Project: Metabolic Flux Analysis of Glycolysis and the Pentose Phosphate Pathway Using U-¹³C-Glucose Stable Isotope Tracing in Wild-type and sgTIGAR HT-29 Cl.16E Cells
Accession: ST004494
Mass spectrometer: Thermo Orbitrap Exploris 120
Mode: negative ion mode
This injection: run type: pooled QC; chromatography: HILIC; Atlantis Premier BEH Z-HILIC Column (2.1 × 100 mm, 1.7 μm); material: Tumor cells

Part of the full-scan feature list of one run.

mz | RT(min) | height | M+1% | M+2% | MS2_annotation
915.599 | 0.33 | 3.4e5 | 51 | - |
433.140 | 0.34 | 3.7e6 | 31 | 5 |
409.311 | 0.34 | 2.1e6 | 25 | - |
623.064 | 0.34 | 1.2e6 | 33 | 105 |
609.067 | 0.34 | 1.2e6 | 42 | 33 |
607.070 | 0.34 | 1.1e6 | 38 | - |
443.247 | 0.34 | 9.1e5 | 35 | - |
661.439 | 0.34 | 5.6e5 | 38 | - |
407.295 | 0.34 | 5.4e5 | 45 | - |
627.061 | 0.34 | 4.7e5 | - | - |
655.421 | 0.34 | 3.6e5 | 59 | - |
425.306 | 0.34 | 3.1e5 | - | - |
473.282 | 0.34 | 4.2e7 | 30 | 6 | C28H42O4P-
485.282 | 0.34 | 3.2e7 | 31 | 6 |
860.533 | 0.34 | 2.3e6 | 57 | - |
848.534 | 0.34 | 2.1e6 | 61 | - |
489.277 | 0.34 | 1.5e6 | 33 | - |
862.445 | 0.34 | 8.7e5 | 51 | - |
555.285 | 0.34 | 7.9e5 | 37 | - |
543.296 | 0.34 | 6.2e5 | 37 | - |
874.445 | 0.34 | 5.4e5 | 54 | - |
449.136 | 0.34 | 5.1e5 | - | - |
899.345 | 0.35 | 3.1e6 | 63 | 82 |
404.150 | 0.35 | 1.4e6 | 29 | - |
865.501 | 0.35 | 1.2e6 | 55 | - |
507.287 | 0.35 | 7.7e5 | - | - |
550.281 | 0.35 | 6.2e5 | - | - |
567.285 | 0.35 | 5.6e5 | - | - |
558.260 | 0.35 | 5.6e5 | - | - |
564.261 | 0.35 | 5.5e5 | - | - |
570.260 | 0.35 | 5.0e5 | 33 | - |
678.385 | 0.35 | 4.5e5 | - | - |
547.307 | 0.35 | 4.3e5 | - | - |
468.970 | 0.35 | 3.7e5 | - | - |
413.197 | 0.35 | 3.2e5 | - | - |
628.036 | 0.35 | 3.0e5 | - | - |
418.973 | 0.35 | 2.9e5 | - | - |
479.283 | 0.36 | 1.7e7 | 30 | 2 |
465.304 | 0.36 | 9.4e6 | 34 | 4 | C27H45O4S-
819.516 | 0.36 | 3.0e6 | 58 | 25 | PG 40:7, C46H77O10P [M-H]-
